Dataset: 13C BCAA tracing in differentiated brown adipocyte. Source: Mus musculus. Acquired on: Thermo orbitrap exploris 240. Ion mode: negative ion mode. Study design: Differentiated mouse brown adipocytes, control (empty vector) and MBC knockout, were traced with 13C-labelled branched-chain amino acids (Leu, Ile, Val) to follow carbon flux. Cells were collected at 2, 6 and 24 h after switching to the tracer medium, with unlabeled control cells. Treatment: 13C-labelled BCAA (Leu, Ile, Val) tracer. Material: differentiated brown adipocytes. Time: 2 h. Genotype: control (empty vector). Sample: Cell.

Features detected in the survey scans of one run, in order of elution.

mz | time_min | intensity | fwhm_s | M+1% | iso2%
179.049 | 5.73 | 1.3e5 | 11 | - | -
246.050 | 5.73 | 1.3e5 | 4 | - | -
367.089 | 5.73 | 1.3e5 | 7 | - | -
493.183 | 5.73 | 9.4e4 | 4 | - | -
220.029 | 5.73 | 8.3e4 | 15 | - | -
473.239 | 5.73 | 7.7e4 | 12 | - | -
167.013 | 5.73 | 7.7e4 | 6 | - | -
282.083 | 5.74 | 9.4e5 | 5 | 17 | -
225.062 | 5.74 | 7.4e5 | 11 | - | -
269.088 | 5.74 | 5.4e5 | 12 | 19 | -
95.014 | 5.74 | 4.7e5 | 6 | - | -
102.020 | 5.74 | 4.4e5 | 5 | - | -
125.024 | 5.74 | 3.7e5 | 8 | - | -
205.053 | 5.74 | 2.3e5 | 5 | - | -
115.040 | 5.74 | 1.9e5 | 5 | - | -
180.078 | 5.74 | 1.7e5 | 5 | - | -
227.067 | 5.74 | 1.5e5 | 15 | - | -
207.051 | 5.74 | 1.5e5 | 13 | - | -
329.110 | 5.74 | 1.2e5 | 8 | - | -
126.056 | 5.74 | 1.1e5 | 14 | - | -
203.087 | 5.74 | 1.0e5 | 6 | - | -
242.078 | 5.74 | 9.5e4 | 10 | - | -
226.120 | 5.74 | 9.3e4 | 7 | - | -
220.065 | 5.74 | 9.2e4 | 3 | - | -
135.945 | 5.74 | 7.9e4 | 8 | - | -
296.099 | 5.74 | 7.9e4 | 7 | - | -
344.134 | 5.74 | 7.8e4 | 7 | - | -
127.001 | 5.74 | 7.5e4 | 15 | - | -
301.057 | 5.76 | 9.5e5 | 4 | 20 | -
85.029 | 5.76 | 8.2e5 | 6 | - | -
299.006 | 5.76 | 6.4e5 | 7 | 11 | -
546.173 | 5.76 | 6.4e5 | 8 | - | -
321.080 | 5.76 | 5.9e5 | 7 | 12 | -
223.020 | 5.76 | 5.3e5 | 9 | - | -
321.068 | 5.76 | 5.1e5 | 5 | 15 | -
245.078 | 5.76 | 5.0e5 | 9 | 16 | -
120.038 | 5.76 | 4.7e5 | 4 | 13 | -
481.120 | 5.76 | 4.5e5 | 4 | - | -
222.062 | 5.76 | 4.0e5 | 5 | - | -
177.040 | 5.76 | 3.4e5 | 9 | - | -
271.067 | 5.76 | 3.3e5 | 6 | - | -
72.017 | 5.76 | 3.0e5 | 5 | - | -
261.059 | 5.76 | 2.9e5 | 7 | - | -
83.014 | 5.76 | 2.9e5 | 9 | - | -
470.109 | 5.76 | 2.7e5 | 3 | - | -
298.115 | 5.76 | 2.5e5 | 8 | - | -
268.068 | 5.76 | 2.3e5 | 9 | - | -
196.002 | 5.76 | 2.3e5 | 6 | - | -
305.023 | 5.76 | 2.2e5 | 4 | - | -
290.045 | 5.76 | 2.0e5 | 3 | - | -
261.047 | 5.76 | 1.9e5 | 7 | - | -
237.062 | 5.76 | 1.8e5 | 14 | - | -
403.070 | 5.76 | 1.7e5 | 6 | - | -
335.075 | 5.76 | 1.7e5 | 4 | - | -
99.009 | 5.76 | 1.7e5 | 5 | - | -
153.017 | 5.76 | 1.7e5 | 6 | - | -
321.013 | 5.76 | 1.7e5 | 4 | - | -
99.045 | 5.76 | 1.5e5 | 3 | - | -
118.051 | 5.76 | 1.5e5 | 10 | - | -
133.014 | 5.76 | 1.5e5 | 11 | - | -
97.029 | 5.76 | 1.4e5 | 11 | - | -
400.128 | 5.76 | 1.4e5 | 3 | - | -
173.057 | 5.76 | 1.4e5 | 4 | - | -
279.089 | 5.76 | 1.4e5 | 5 | - | -
129.019 | 5.76 | 1.2e5 | 10 | - | -
201.038 | 5.76 | 1.2e5 | 9 | - | -
401.075 | 5.76 | 1.2e5 | 4 | - | -
163.025 | 5.76 | 1.1e5 | 14 | - | -
180.034 | 5.76 | 1.1e5 | 3 | - | -
277.033 | 5.76 | 1.1e5 | 9 | - | -
195.051 | 5.76 | 1.1e5 | 10 | - | -
299.099 | 5.76 | 1.0e5 | 5 | - | -
416.022 | 5.76 | 1.0e5 | 128 | - | -
425.141 | 5.76 | 1.0e5 | 8 | - | -
184.028 | 5.76 | 9.9e4 | 11 | - | -
419.048 | 5.76 | 9.4e4 | 6 | - | -
276.066 | 5.76 | 9.0e4 | 11 | - | -
336.024 | 5.76 | 8.9e4 | 6 | - | -
425.052 | 5.76 | 8.7e4 | 4 | - | -
175.025 | 5.76 | 8.4e4 | 8 | - | -
229.003 | 5.76 | 8.2e4 | 3 | - | -
328.071 | 5.76 | 7.7e4 | 5 | - | -
207.045 | 5.76 | 7.3e4 | 6 | - | -
215.067 | 5.76 | 7.1e4 | 9 | - | -
221.067 | 5.77 | 7.9e5 | 9 | 8 | -
111.020 | 5.77 | 3.6e5 | 12 | - | -
337.045 | 5.77 | 3.5e5 | 5 | 15 | -
165.040 | 5.77 | 3.2e5 | 4 | - | -
225.052 | 5.77 | 2.7e5 | 5 | - | -
381.009 | 5.77 | 1.9e5 | 12 | - | -
132.030 | 5.77 | 1.7e5 | 4 | - | -
403.083 | 5.77 | 1.6e5 | 9 | - | -
159.078 | 5.77 | 9.6e4 | 4 | - | -
320.997 | 5.77 | 9.2e4 | 9 | - | -
312.094 | 5.77 | 8.7e4 | 4 | - | -
91.004 | 5.77 | 8.2e4 | 10 | - | -
396.983 | 5.77 | 7.7e4 | 6 | - | -
155.002 | 5.79 | 7.6e5 | 5 | - | -
277.051 | 5.79 | 4.1e5 | 3 | - | -
218.103 | 5.79 | 4.0e5 | 3 | - | -
116.972 | 5.79 | 3.2e5 | 4 | - | -
96.970 | 5.79 | 2.0e5 | 3 | - | -
213.017 | 5.79 | 2.0e5 | 5 | - | -
278.982 | 5.79 | 1.3e5 | 4 | - | -
290.059 | 5.79 | 9.8e4 | 12 | - | -
118.970 | 5.79 | 9.4e4 | 5 | - | -
342.083 | 5.80 | 2.0e5 | 6 | - | -
294.120 | 5.81 | 1.2e5 | 3 | - | -
513.155 | 5.81 | 1.0e5 | 4 | - | -
354.048 | 5.81 | 8.8e4 | 4 | - | -
256.068 | 5.81 | 7.2e4 | 4 | - | -
333.092 | 5.83 | 3.9e5 | 4 | 16 | -
146.966 | 5.84 | 8.0e5 | 5 | - | -
136.108 | 5.84 | 7.5e5 | 11 | - | -
220.007 | 5.84 | 1.6e5 | 5 | - | -
298.160 | 5.84 | 9.3e4 | 7 | - | -
116.035 | 5.86 | 3.7e5 | 5 | 9 | 16
194.906 | 5.86 | 1.3e5 | 7 | - | -
278.001 | 5.86 | 9.4e4 | 5 | - | -
190.037 | 5.86 | 7.7e4 | 9 | - | -
112.015 | 5.86 | 7.6e4 | 12 | - | -
302.073 | 5.87 | 8.2e5 | 7 | 10 | -
155.002 | 5.87 | 6.7e5 | 8 | - | -
315.081 | 5.87 | 3.4e5 | 6 | 8 | -
235.954 | 5.87 | 1.9e5 | 5 | - | -
197.043 | 5.87 | 1.6e5 | 7 | - | -
174.992 | 5.87 | 1.2e5 | 13 | - | -
99.006 | 5.87 | 1.1e5 | 7 | - | -
240.036 | 5.87 | 1.1e5 | 7 | - | -
143.991 | 5.87 | 1.1e5 | 8 | - | -
219.978 | 5.87 | 7.8e4 | 6 | - | -
172.958 | 5.90 | 1.8e5 | 7 | - | -
162.940 | 5.90 | 1.2e5 | 4 | - | -
252.893 | 5.91 | 2.6e5 | 2 | - | -
334.838 | 5.91 | 1.8e5 | 2 | - | -
158.995 | 5.91 | 1.3e5 | 2 | - | -
94.981 | 5.91 | 9.1e4 | 7 | - | -
235.182 | 5.92 | 3.3e5 | 8 | - | -
350.869 | 5.92 | 1.8e5 | 4 | - | -
159.030 | 5.92 | 1.6e5 | 37 | - | -
179.038 | 5.94 | 8.9e5 | 3 | - | -
238.093 | 5.94 | 6.3e5 | 3 | - | -
221.067 | 5.94 | 2.8e5 | 20 | - | -
337.055 | 5.94 | 2.3e5 | 3 | - | -
159.965 | 5.94 | 2.0e5 | 13 | - | -
235.974 | 5.94 | 1.5e5 | 7 | - | -
170.970 | 5.94 | 9.1e4 | 2 | - | -
236.166 | 5.94 | 8.8e4 | 7 | - | -
278.044 | 5.94 | 7.7e4 | 4 | - | -
219.065 | 5.95 | 9.8e5 | 5 | - | -
210.963 | 5.95 | 2.6e5 | 5 | - | -
234.085 | 5.95 | 1.4e5 | 5 | - | -
132.946 | 5.95 | 1.2e5 | 4 | - | -
212.957 | 5.95 | 1.0e5 | 5 | - | -
805.751 | 5.95 | 9.9e4 | 3 | - | -
394.895 | 5.95 | 9.1e4 | 5 | - | -
690.789 | 5.95 | 8.1e4 | 8 | - | -
884.743 | 5.95 | 8.1e4 | 4 | - | -
317.043 | 5.95 | 8.1e4 | 4 | - | -
672.796 | 5.95 | 7.3e4 | 5 | - | -
435.031 | 5.95 | 7.2e4 | 6 | - | -
338.929 | 5.97 | 9.8e5 | 3 | - | -
452.902 | 5.97 | 9.1e5 | 4 | 11 | 25
744.853 | 5.97 | 9.1e5 | 3 | - | -
550.878 | 5.97 | 8.9e5 | 4 | 13 | 38
648.856 | 5.97 | 7.9e5 | 4 | 18 | 43
784.788 | 5.97 | 7.4e5 | 3 | 17 | 55
392.880 | 5.97 | 7.0e5 | 8 | 7 | 30
588.834 | 5.97 | 6.3e5 | 5 | 16 | 36
454.917 | 5.97 | 6.0e5 | 3 | - | -
356.941 | 5.97 | 5.4e5 | 3 | - | -
336.971 | 5.97 | 5.2e5 | 5 | 9 | 13
746.851 | 5.97 | 4.6e5 | 3 | - | -
436.906 | 5.97 | 4.4e5 | 3 | 11 | 33
187.001 | 5.97 | 4.1e5 | 4 | - | -
882.765 | 5.97 | 3.6e5 | 3 | - | -
434.948 | 5.97 | 3.2e5 | 5 | - | -
884.765 | 5.97 | 3.0e5 | 3 | - | -
552.895 | 5.97 | 3.0e5 | 3 | - | -
842.830 | 5.97 | 2.7e5 | 3 | - | -
534.884 | 5.97 | 2.5e5 | 3 | - | -
240.952 | 5.97 | 2.5e5 | 3 | - | -
340.927 | 5.97 | 2.2e5 | 3 | - | -
354.924 | 5.97 | 2.1e5 | 5 | - | -
604.866 | 5.97 | 2.1e5 | 5 | - | -
844.829 | 5.97 | 2.0e5 | 3 | - | -
203.086 | 5.97 | 1.8e5 | 6 | - | -
139.976 | 5.97 | 1.7e5 | 5 | - | -
160.993 | 5.97 | 1.6e5 | 5 | - | -
650.873 | 5.97 | 1.5e5 | 3 | - | -
532.925 | 5.97 | 1.5e5 | 5 | - | -
632.860 | 5.97 | 1.4e5 | 3 | - | -
788.765 | 5.97 | 1.3e5 | 5 | - | -
690.808 | 5.97 | 1.3e5 | 3 | - | -
606.864 | 5.97 | 1.2e5 | 4 | - | -
171.007 | 5.97 | 9.7e4 | 4 | - | -
412.957 | 5.97 | 8.4e4 | 7 | - | -
534.923 | 5.97 | 7.8e4 | 3 | - | -
510.885 | 5.97 | 7.8e4 | 5 | - | -
737.786 | 5.97 | 7.6e4 | 5 | - | -
630.902 | 5.97 | 7.3e4 | 3 | - | -
296.919 | 5.97 | 7.1e4 | 4 | - | -
490.857 | 5.98 | 5.1e5 | 8 | 14 | 41
158.970 | 5.98 | 3.2e5 | 8 | - | -
238.994 | 5.98 | 2.1e5 | 7 | - | -
203.074 | 5.98 | 2.0e5 | 5 | - | -
230.044 | 5.98 | 1.8e5 | 3 | - | -
137.996 | 5.98 | 1.8e5 | 8 | - | -
97.977 | 5.98 | 1.5e5 | 5 | - | -
299.003 | 5.98 | 1.5e5 | 7 | - | -
314.980 | 5.98 | 1.4e5 | 9 | - | -
203.087 | 5.98 | 1.3e5 | 5 | - | -
132.067 | 5.98 | 1.2e5 | 4 | - | -
412.907 | 5.98 | 9.1e4 | 4 | - | -
886.744 | 5.98 | 8.9e4 | 4 | - | -
746.831 | 5.98 | 8.5e4 | 3 | - | -
170.970 | 5.98 | 8.4e4 | 3 | - | -
788.786 | 5.98 | 8.0e4 | 5 | - | -
258.964 | 5.98 | 7.8e4 | 5 | - | -
294.903 | 5.99 | 7.5e5 | 9 | - | -
182.057 | 5.99 | 5.8e5 | 3 | - | -
119.017 | 5.99 | 5.4e5 | 3 | - | -
267.091 | 5.99 | 2.3e5 | 6 | - | -
114.980 | 5.99 | 2.0e5 | 9 | - | -
688.790 | 5.99 | 1.7e5 | 8 | 35 | -
296.901 | 5.99 | 1.6e5 | 8 | - | -
786.767 | 5.99 | 1.4e5 | 7 | - | -
172.073 | 5.99 | 1.1e5 | 8 | - | -
216.028 | 5.99 | 1.1e5 | 5 | - | -
227.033 | 5.99 | 1.1e5 | 5 | - | -
265.075 | 5.99 | 9.7e4 | 8 | - | -
492.836 | 6.01 | 1.4e5 | 5 | - | -
590.814 | 6.01 | 1.2e5 | 8 | - | -
394.859 | 6.02 | 1.5e5 | 6 | - | -
432.815 | 6.02 | 1.4e5 | 5 | - | -
448.846 | 6.02 | 1.3e5 | 4 | - | -
530.792 | 6.02 | 9.9e4 | 4 | - | -
160.949 | 6.02 | 9.3e4 | 5 | - | -
352.867 | 6.02 | 7.3e4 | 5 | - | -
252.893 | 6.04 | 3.1e5 | 6 | - | -
350.869 | 6.04 | 2.3e5 | 5 | - | -
334.838 | 6.04 | 2.1e5 | 5 | - | -
296.882 | 6.04 | 9.5e4 | 6 | - | -
254.891 | 6.04 | 7.9e4 | 6 | - | -
236.861 | 6.05 | 2.3e5 | 6 | - | -
171.066 | 6.05 | 1.8e5 | 6 | - | -
292.061 | 6.06 | 3.5e5 | 7 | 12 | 5
474.883 | 6.06 | 7.6e4 | 7 | - | -
227.067 | 6.08 | 3.9e5 | 6 | 12 | -
376.906 | 6.08 | 1.4e5 | 8 | - | -
334.896 | 6.08 | 1.3e5 | 8 | - | -
236.919 | 6.09 | 2.2e5 | 9 | - | -
193.072 | 6.09 | 1.6e5 | 3 | - | -
318.864 | 6.09 | 1.1e5 | 7 | - | -
220.887 | 6.09 | 1.1e5 | 8 | - | -
278.929 | 6.11 | 2.4e5 | 9 | - | -
162.940 | 6.11 | 1.4e5 | 11 | - | -
167.021 | 6.12 | 1.8e5 | 3 | - | -
515.103 | 6.14 | 2.5e5 | 4 | 18 | -
281.099 | 6.14 | 2.0e5 | 3 | - | -
284.074 | 6.14 | 1.7e5 | 3 | - | -
146.966 | 6.15 | 5.1e5 | 5 | - | -
360.932 | 6.15 | 1.4e5 | 9 | 9 | 15
318.922 | 6.15 | 1.2e5 | 11 | - | -
302.890 | 6.16 | 7.7e4 | 9 | - | -
103.004 | 6.18 | 1.8e5 | 7 | 11 | 7
262.955 | 6.19 | 2.6e5 | 12 | - | -
220.945 | 6.19 | 1.7e5 | 13 | - | -
278.987 | 6.21 | 8.0e4 | 13 | - | -
403.000 | 6.21 | 7.1e4 | 10 | - | -
120.029 | 6.22 | 3.8e5 | 23 | 10 | -
302.948 | 6.22 | 1.5e5 | 10 | - | -
360.989 | 6.22 | 1.1e5 | 10 | 9 | -
149.046 | 6.22 | 7.9e4 | 5 | - | -
500.658 | 6.22 | 7.6e4 | 3 | 32 | -
193.986 | 6.22 | 7.4e4 | 3 | - | -
76.040 | 6.22 | 7.4e4 | 22 | - | -
466.954 | 6.22 | 7.3e4 | 8 | - | -
172.025 | 6.23 | 2.4e5 | 3 | - | -
344.958 | 6.23 | 1.7e5 | 10 | 11 | 7
166.062 | 6.23 | 1.1e5 | 5 | - | -
251.077 | 6.23 | 9.1e4 | 6 | - | -
199.036 | 6.23 | 7.2e4 | 3 | - | -
181.009 | 6.25 | 1.6e5 | 9 | - | -
426.961 | 6.25 | 1.2e5 | 8 | 11 | 8
384.950 | 6.25 | 1.1e5 | 8 | - | -
101.981 | 6.25 | 8.0e4 | 13 | - | -
246.981 | 6.26 | 3.2e5 | 8 | 6 | -
305.023 | 6.26 | 2.5e5 | 8 | 9 | -
143.991 | 6.26 | 2.3e5 | 12 | - | -
263.013 | 6.26 | 2.1e5 | 8 | - | -
204.971 | 6.26 | 1.3e5 | 8 | - | -
286.974 | 6.26 | 1.2e5 | 9 | - | -
508.965 | 6.26 | 8.1e4 | 8 | - | -
442.992 | 6.26 | 7.6e4 | 8 | - | -
146.966 | 6.28 | 1.1e6 | 12 | - | -
328.984 | 6.28 | 2.2e5 | 7 | 10 | -
345.015 | 6.28 | 2.0e5 | 7 | - | -
387.026 | 6.28 | 1.6e5 | 7 | - | -
410.987 | 6.28 | 1.4e5 | 6 | 14 | -
368.976 | 6.28 | 1.0e5 | 7 | - | -
492.990 | 6.28 | 8.2e4 | 6 | - | -
427.018 | 6.28 | 7.9e4 | 6 | - | -
450.980 | 6.28 | 7.1e4 | 6 | - | -
108.012 | 6.29 | 2.7e5 | 3 | - | -
223.028 | 6.29 | 2.4e5 | 4 | - | -
190.015 | 6.29 | 1.9e5 | 5 | - | -
284.074 | 6.29 | 1.9e5 | 4 | - | -
281.099 | 6.29 | 1.8e5 | 3 | - | -
306.040 | 6.30 | 4.1e5 | 4 | 9 | -
295.980 | 6.30 | 1.0e5 | 5 | - | -
377.982 | 6.30 | 8.2e4 | 5 | - | -
394.014 | 6.30 | 8.0e4 | 5 | - | -
328.022 | 6.30 | 7.7e4 | 3 | - | -
330.098 | 6.32 | 2.8e5 | 3 | - | -
230.008 | 6.32 | 1.5e5 | 5 | - | -
148.005 | 6.32 | 1.5e5 | 4 | - | -
312.011 | 6.32 | 1.3e5 | 5 | - | -
443.013 | 6.32 | 7.9e4 | 3 | - | -
190.016 | 6.33 | 1.0e6 | 4 | 5 | 5
518.102 | 6.33 | 8.9e5 | 3 | 19 | 8
370.015 | 6.33 | 8.4e5 | 3 | - | -
281.978 | 6.33 | 7.9e5 | 3 | - | -
361.104 | 6.33 | 6.7e5 | 3 | 9 | 4
286.060 | 6.33 | 5.2e5 | 3 | - | -
119.976 | 6.33 | 5.2e5 | 3 | - | -
288.076 | 6.33 | 5.1e5 | 3 | - | -
254.988 | 6.33 | 3.4e5 | 3 | - | -
321.017 | 6.33 | 3.4e5 | 3 | - | -
241.010 | 6.33 | 3.2e5 | 3 | - | -
272.019 | 6.33 | 2.7e5 | 5 | - | -
452.019 | 6.33 | 2.7e5 | 3 | - | -
124.007 | 6.33 | 2.4e5 | 3 | - | -
279.007 | 6.33 | 2.4e5 | 3 | - | -
295.024 | 6.33 | 2.3e5 | 3 | - | -
122.976 | 6.33 | 2.0e5 | 3 | - | -
324.025 | 6.33 | 1.8e5 | 3 | - | -
188.002 | 6.33 | 1.7e5 | 4 | - | -
137.987 | 6.33 | 1.4e5 | 3 | - | -
403.020 | 6.33 | 1.4e5 | 3 | - | -
153.982 | 6.33 | 1.3e5 | 3 | - | -
361.009 | 6.33 | 1.3e5 | 3 | - | -
292.083 | 6.33 | 1.1e5 | 3 | - | -
165.053 | 6.33 | 1.1e5 | 18 | - | -
304.071 | 6.33 | 1.1e5 | 3 | - | -
540.084 | 6.33 | 1.1e5 | 3 | - | -
154.062 | 6.33 | 1.0e5 | 5 | - | -
205.989 | 6.33 | 9.5e4 | 4 | - | -
163.025 | 6.33 | 9.4e4 | 10 | - | -
183.064 | 6.33 | 9.0e4 | 6 | - | -
282.977 | 6.33 | 9.0e4 | 3 | - | -
138.042 | 6.33 | 7.5e4 | 7 | - | -
283.974 | 6.33 | 7.4e4 | 3 | - | -
165.971 | 6.33 | 7.2e4 | 3 | - | -
150.042 | 6.34 | 2.1e5 | 7 | - | -
311.099 | 6.34 | 1.4e5 | 4 | - | -
371.119 | 6.34 | 1.3e5 | 4 | - | -
354.021 | 6.34 | 1.3e5 | 6 | - | -
165.019 | 6.34 | 1.3e5 | 6 | - | -
130.051 | 6.34 | 9.0e4 | 4 | - | -
181.048 | 6.34 | 8.1e4 | 6 | - | -
112.015 | 6.34 | 7.5e4 | 7 | - | -
253.039 | 6.34 | 7.3e4 | 3 | - | -
315.081 | 6.36 | 2.9e5 | 6 | 10 | -
235.954 | 6.36 | 2.0e5 | 4 | - | -
123.902 | 6.36 | 1.1e5 | 23 | - | -
246.059 | 6.36 | 1.0e5 | 8 | - | -
278.001 | 6.36 | 1.0e5 | 4 | - | -
126.905 | 6.36 | 9.7e4 | 23 | - | -
240.036 | 6.36 | 9.5e4 | 16 | - | -
133.014 | 6.36 | 9.2e4 | 7 | - | -
288.062 | 6.36 | 8.7e4 | 6 | - | -
242.052 | 6.36 | 7.8e4 | 20 | - | -
185.020 | 6.37 | 8.4e5 | 3 | - | -
172.958 | 6.37 | 4.8e5 | 4 | - | -
305.045 | 6.37 | 4.0e5 | 6 | 9 | -
194.906 | 6.37 | 3.4e5 | 4 | - | -
203.029 | 6.37 | 2.2e5 | 3 | - | -
327.046 | 6.37 | 1.9e5 | 4 | - | -
115.004 | 6.37 | 1.7e5 | 3 | - | -
114.020 | 6.37 | 1.5e5 | 3 | - | -
409.049 | 6.37 | 1.3e5 | 3 | - | -
262.955 | 6.37 | 1.3e5 | 3 | - | -
127.001 | 6.39 | 4.9e5 | 3 | - | -
119.035 | 6.39 | 3.8e5 | 9 | - | -
181.009 | 6.39 | 3.6e5 | 3 | - | -
286.974 | 6.39 | 2.5e5 | 3 | - | -
204.971 | 6.39 | 2.1e5 | 3 | - | -
434.948 | 6.39 | 1.9e5 | 2 | - | -
196.994 | 6.40 | 3.6e5 | 2 | - | -
516.952 | 6.40 | 2.5e5 | 2 | - | -
143.991 | 6.41 | 8.5e5 | 3 | - | -
119.017 | 6.41 | 7.3e5 | 7 | - | -
252.047 | 6.41 | 6.6e5 | 3 | - | -
416.052 | 6.41 | 5.4e5 | 3 | - | -
171.027 | 6.41 | 5.1e5 | 7 | - | -
239.077 | 6.41 | 4.1e5 | 3 | - | -
316.050 | 6.41 | 3.9e5 | 3 | - | -
334.050 | 6.43 | 7.5e5 | 3 | - | -
680.958 | 6.43 | 6.7e5 | 6 | - | -
